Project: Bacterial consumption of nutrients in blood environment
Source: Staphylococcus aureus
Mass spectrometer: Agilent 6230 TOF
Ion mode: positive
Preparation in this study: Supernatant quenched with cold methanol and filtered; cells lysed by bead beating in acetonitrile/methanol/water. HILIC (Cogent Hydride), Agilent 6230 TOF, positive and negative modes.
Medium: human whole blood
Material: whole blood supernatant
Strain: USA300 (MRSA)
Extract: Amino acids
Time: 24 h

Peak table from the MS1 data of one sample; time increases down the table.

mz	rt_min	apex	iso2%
277.103	18.29	8.8e3	-
339.207	18.29	6.4e3	-
115.047	18.32	2.6e4	-
279.102	18.32	1.3e4	-
150.120	18.34	9.6e3	-
254.114	18.34	7.9e3	-
209.185	18.34	7.6e3	-
302.976	18.34	6.3e3	-
154.069	18.35	6.4e3	-
319.136	18.37	8.3e3	-
312.148	18.39	6.5e3	-
276.092	18.40	8.1e3	-
266.106	18.40	6.7e3	-
127.069	18.42	3.0e4	-
281.132	18.42	9.3e3	-
297.143	18.42	7.9e3	-
327.144	18.42	6.4e3	-
219.137	18.44	7.3e3	-
159.007	18.45	1.7e4	-
235.103	18.45	1.3e4	-
172.089	18.45	1.0e4	-
232.151	18.45	7.3e3	-
313.994	18.47	9.2e3	-
316.979	18.47	6.7e3	-
362.983	18.47	6.4e3	-
233.071	18.49	1.5e4	-
246.123	18.49	1.3e4	-
200.047	18.49	1.2e4	-
270.117	18.49	1.1e4	-
142.068	18.49	9.3e3	-
62.490	18.49	6.9e3	-
144.116	18.50	1.5e4	-
293.172	18.50	1.3e4	-
234.114	18.52	1.0e4	-
345.015	18.52	6.7e3	-
337.055	18.54	1.0e4	-
291.101	18.55	9.3e3	-
218.149	18.55	6.6e3	-
307.122	18.57	1.2e4	-
329.158	18.59	7.5e3	-
278.215	18.60	1.6e4	-
232.151	18.60	7.6e3	-
232.103	18.62	1.3e4	-
112.555	18.62	1.3e4	-
277.102	18.62	9.3e3	-
281.128	18.62	9.2e3	-
199.085	18.62	9.0e3	-
216.084	18.62	7.3e3	-
369.066	18.62	6.8e3	-
223.100	18.64	1.7e4	-
234.110	18.64	1.1e4	-
74.528	18.64	1.1e4	-
142.071	18.64	9.2e3	-
352.954	18.64	6.8e3	-
490.226	18.64	6.7e3	-
241.092	18.65	3.2e4	-
323.171	18.65	6.5e3	-
273.083	18.67	8.9e3	-
219.137	18.67	6.6e3	-
127.032	18.69	3.0e4	-
311.153	18.69	1.6e4	-
219.057	18.69	8.6e3	-
294.015	18.69	6.6e3	-
248.085	18.70	1.3e4	-
127.069	18.72	2.8e4	-
240.126	18.74	8.2e3	-
277.176	18.74	6.7e3	-
189.063	18.74	6.5e3	-
104.100	18.77	1.4e4	-
297.146	18.77	8.7e3	-
276.214	18.77	7.9e3	-
134.085	18.79	2.0e4	-
199.087	18.79	9.0e3	-
302.975	18.79	7.2e3	-
280.264	18.80	6.7e3	-
146.575	18.80	6.6e3	-
218.150	18.80	6.6e3	-
278.208	18.82	1.9e4	-
263.180	18.82	6.3e3	-
115.045	18.84	2.9e4	-
262.091	18.84	1.2e4	-
327.149	18.84	7.2e3	-
165.007	18.84	7.0e3	-
204.026	18.84	6.6e3	-
233.076	18.85	1.4e4	-
319.138	18.85	9.2e3	-
142.073	18.85	8.5e3	-
154.073	18.85	6.8e3	-
277.103	18.87	9.1e3	-
322.184	18.90	1.7e4	-
322.242	18.90	7.9e3	-
188.059	18.92	1.7e4	-
200.053	18.92	1.1e4	-
134.085	18.94	2.0e4	-
170.078	18.94	1.3e4	-
313.159	18.94	8.4e3	-
316.976	18.94	7.0e3	-
327.076	18.95	1.1e4	-
108.106	18.95	8.3e3	-
307.124	18.97	1.2e4	-
210.105	18.99	2.3e4	-
254.111	18.99	9.5e3	-
321.028	18.99	6.9e3	-
76.038	19.00	1.6e4	-
142.072	19.02	9.5e3	-
240.125	19.02	7.9e3	-
147.003	19.02	6.6e3	-
127.047	19.04	3.0e4	-
178.117	19.04	7.7e3	-
270.112	19.05	1.3e4	-
280.157	19.05	8.1e3	-
84.995	19.07	1.0e4	-
189.062	19.07	7.6e3	-
76.036	19.09	1.4e4	-
297.154	19.09	1.0e4	-
315.023	19.09	8.4e3	-
296.154	19.09	7.8e3	-
159.079	19.09	6.6e3	-
362.980	19.09	6.6e3	-
192.079	19.10	9.6e3	-
254.118	19.10	8.2e3	-
240.120	19.12	8.7e3	-
276.088	19.12	8.1e3	-
212.105	19.12	7.9e3	-
302.974	19.12	7.8e3	-
133.559	19.12	7.0e3	-
313.994	19.14	9.4e3	-
224.104	19.14	6.7e3	-
327.142	19.15	9.1e3	-
154.071	19.15	7.4e3	-
56.974	19.17	9.7e3	-
159.007	19.19	1.6e4	-
236.111	19.19	9.5e3	-
315.029	19.19	8.1e3	-
212.107	19.19	7.3e3	-
321.030	19.19	6.5e3	-
281.130	19.22	1.0e4	-
337.052	19.22	9.1e3	-
104.059	19.24	6.7e3	-
254.114	19.25	8.7e3	-
236.116	19.27	9.4e3	-
232.151	19.27	8.2e3	-
276.090	19.27	7.7e3	-
171.090	19.29	1.7e4	-
115.080	19.29	1.2e4	-
216.088	19.29	7.4e3	-
272.966	19.29	7.3e3	-
235.105	19.30	1.2e4	-
142.070	19.30	9.3e3	-
327.143	19.30	8.7e3	-
277.176	19.30	6.7e3	-
104.105	19.32	1.4e4	-
200.053	19.32	1.3e4	-
150.124	19.32	1.0e4	-
315.025	19.32	8.4e3	-
158.084	19.34	1.3e4	-
279.114	19.34	1.2e4	-
254.117	19.34	8.2e3	-
224.106	19.34	7.8e3	-
294.017	19.34	6.4e3	-
213.109	19.35	1.6e4	-
232.107	19.35	1.3e4	-
281.132	19.35	1.1e4	-
272.101	19.37	9.4e3	-
283.109	19.39	1.9e4	-
84.995	19.39	1.1e4	-
277.105	19.39	9.8e3	-
240.125	19.39	8.5e3	-
301.115	19.39	6.4e3	-
223.101	19.40	1.9e4	-
285.111	19.40	1.3e4	-
322.188	19.42	1.7e4	-
219.139	19.42	7.0e3	-
241.095	19.44	3.2e4	-
309.138	19.44	1.3e4	-
329.158	19.44	7.2e3	-
199.085	19.45	1.0e4	-
278.204	19.47	1.7e4	-
323.165	19.47	8.0e3	-
335.037	19.49	8.8e3	-
127.069	19.50	3.0e4	-
182.107	19.50	2.5e4	-
215.117	19.52	2.3e4	-
216.090	19.52	8.1e3	-
153.077	19.52	6.7e3	-
204.030	19.52	6.5e3	-
313.161	19.54	8.7e3	-
171.088	19.55	1.5e4	-
327.140	19.55	9.4e3	-
188.128	19.55	9.3e3	-
212.103	19.55	8.2e3	-
189.060	19.55	7.5e3	-
322.183	19.59	1.6e4	-
172.087	19.59	1.0e4	-
280.157	19.59	8.9e3	-
302.973	19.59	8.0e3	-
224.103	19.59	7.0e3	-
104.060	19.59	6.7e3	-
235.105	19.60	1.4e4	-
277.110	19.60	1.0e4	-
268.125	19.60	9.3e3	-
175.030	19.60	6.9e3	-
158.009	19.62	8.3e3	-
218.144	19.62	7.1e3	-
321.030	19.62	7.0e3	-
240.124	19.65	8.8e3	-
154.074	19.65	7.0e3	-
113.048	19.67	8.0e3	-
266.114	19.69	6.8e3	-
192.080	19.70	9.3e3	-
167.079	19.72	1.8e4	-
150.124	19.72	9.8e3	-
240.126	19.72	8.4e3	-
153.076	19.72	7.8e3	-
279.118	19.74	1.2e4	-
248.089	19.74	1.1e4	-
325.157	19.74	7.0e3	-
285.113	19.75	1.3e4	-
142.073	19.75	9.7e3	-
293.128	19.77	1.9e4	-
233.077	19.77	1.4e4	-
212.106	19.77	8.4e3	-
294.014	19.77	8.1e3	-
276.091	19.77	8.1e3	-
228.098	19.79	2.5e4	-
178.124	19.79	9.7e3	-
108.106	19.79	7.5e3	-
232.102	19.80	1.4e4	-
262.096	19.80	1.2e4	-
352.955	19.80	8.0e3	-
281.136	19.82	1.1e4	-
159.007	19.84	1.4e4	-
270.113	19.84	1.4e4	-
219.139	19.84	6.5e3	-
113.050	19.84	6.3e3	-
215.119	19.85	2.2e4	-
279.113	19.87	1.2e4	-
277.113	19.87	9.9e3	-
272.103	19.87	9.1e3	-
154.071	19.87	6.7e3	-
147.003	19.87	6.4e3	-
311.030	19.89	1.3e4	-
104.105	19.89	1.3e4	-
305.117	19.89	1.2e4	-
520.343	19.90	7.2e3	-
209.187	19.90	7.0e3	-
266.107	19.92	8.1e3	-
216.085	19.92	7.4e3	-
77.508	19.92	6.7e3	-
295.208	19.94	2.0e4	-
200.006	19.94	1.5e4	-
115.080	19.94	1.3e4	-
262.091	19.94	1.2e4	-
313.999	19.94	9.5e3	-
241.094	19.95	3.0e4	-
293.122	19.97	1.8e4	-
171.089	19.97	1.7e4	-
236.111	19.97	1.1e4	-
279.117	19.99	1.2e4	-
281.131	19.99	1.1e4	-
233.081	20.00	1.3e4	-
296.158	20.00	9.3e3	-
399.247	20.00	7.2e3	-
176.042	20.02	7.8e3	-
224.109	20.02	7.6e3	-
104.104	20.04	1.4e4	-
172.086	20.04	1.0e4	-
297.151	20.04	1.0e4	-
280.159	20.04	9.3e3	-
323.163	20.04	8.0e3	-
200.054	20.05	1.1e4	-
277.182	20.05	6.4e3	-
127.032	20.07	3.3e4	-
172.089	20.07	1.0e4	-
278.206	20.10	1.9e4	-
305.114	20.10	1.2e4	-
277.113	20.10	9.2e3	-
302.971	20.10	7.4e3	-
233.075	20.12	1.4e4	-
170.078	20.12	1.3e4	-
337.057	20.12	1.0e4	-
216.089	20.12	7.9e3	-
278.146	20.14	1.0e4	-
241.098	20.17	3.3e4	-
144.119	20.17	1.6e4	-
200.050	20.17	1.0e4	-
277.175	20.17	7.0e3	-
147.002	20.17	6.4e3	-
246.124	20.19	1.3e4	-
281.133	20.19	1.1e4	-
272.100	20.19	8.8e3	-
219.056	20.19	8.3e3	-
67.522	20.19	6.6e3	-
192.080	20.20	9.3e3	-
362.981	20.20	6.5e3	-
159.005	20.22	1.3e4	-
293.129	20.24	2.0e4	-
278.214	20.25	1.8e4	-
62.490	20.25	6.4e3	-
241.095	20.27	3.0e4	-
115.045	20.29	2.8e4	-
248.085	20.29	1.2e4	-
329.157	20.29	8.1e3	-
150.571	20.29	7.5e3	-
113.047	20.30	8.1e3	-
154.073	20.30	6.9e3	-
219.124	20.30	6.6e3	-
321.024	20.32	6.7e3	-
279.121	20.34	1.3e4	-
240.122	20.34	7.8e3	-
232.104	20.39	1.3e4	-
272.102	20.39	9.7e3	-
323.156	20.39	8.6e3	-
325.159	20.39	8.2e3	-
115.551	20.39	6.9e3	-
144.117	20.40	1.5e4	-
323.163	20.40	8.1e3	-
229.119	20.42	2.0e4	-
319.139	20.42	8.9e3	-
215.115	20.44	2.3e4	-
266.110	20.44	7.3e3	-
316.976	20.44	6.6e3	-
345.015	20.44	6.5e3	-
167.077	20.45	1.9e4	-
127.069	20.47	2.8e4	-
205.058	20.47	1.6e4	-
104.105	20.47	1.3e4	-
179.540	20.47	9.2e3	-
254.116	20.47	8.8e3	-
154.073	20.47	7.0e3	-
199.127	20.49	9.6e3	-
276.095	20.49	9.0e3	-
176.043	20.49	8.2e3	-
76.037	20.50	1.6e4	-
229.055	20.50	1.6e4	-
235.111	20.50	1.2e4	-
281.134	20.50	1.1e4	-
280.163	20.50	9.7e3	-
246.124	20.52	1.3e4	-
192.084	20.52	9.4e3	-
240.125	20.52	8.8e3	-
321.029	20.52	8.1e3	-
213.109	20.54	1.5e4	-
108.106	20.55	9.0e3	-
171.090	20.57	1.7e4	-
315.027	20.57	8.4e3	-
291.100	20.58	1.0e4	-
296.157	20.58	8.8e3	-
273.077	20.58	8.2e3	-
212.107	20.58	8.0e3	-
172.089	20.60	9.8e3	-
159.009	20.62	1.5e4	-
219.137	20.62	6.8e3	-
235.103	20.63	1.3e4	-
208.560	20.63	8.0e3	-
316.976	20.63	6.9e3	-
175.033	20.63	6.7e3	-
328.973	20.63	6.3e3	-
279.118	20.65	1.3e4	-
297.156	20.65	1.1e4	-
278.144	20.65	9.4e3	-
205.061	20.68	1.4e4	-
262.096	20.68	1.2e4	-
248.087	20.68	1.1e4	-
276.089	20.68	8.4e3	-
323.160	20.70	8.1e3	-
263.091	20.72	1.9e4	-
213.105	20.72	1.6e4	-
200.006	20.72	1.4e4	-
291.102	20.72	1.0e4	-
236.109	20.72	9.3e3	-
273.088	20.73	9.2e3	-
362.982	20.73	6.7e3	-
266.110	20.73	6.7e3	-
280.162	20.75	9.0e3	-
250.177	20.75	6.5e3	-
315.025	20.77	7.4e3	-
285.110	20.78	1.2e4	-
56.973	20.78	9.4e3	-
272.104	20.78	8.5e3	-
302.973	20.78	7.6e3	-
228.100	20.80	2.5e4	-
281.135	20.80	1.1e4	-
127.046	20.82	3.0e4	-
203.062	20.82	1.8e4	-
291.105	20.82	1.0e4	-
199.086	20.82	9.5e3	-
240.123	20.82	8.8e3	-
209.184	20.83	7.9e3	-
205.059	20.85	1.5e4	-
113.047	20.85	7.9e3	-
252.992	20.85	7.3e3	-
159.078	20.85	6.7e3	-
112.554	20.87	1.2e4	-
262.096	20.87	1.0e4	-
381.213	20.87	7.9e3	-
307.125	20.88	1.3e4	-
192.083	20.88	9.3e3	-
213.108	20.90	1.7e4	-
233.078	20.90	1.4e4	-
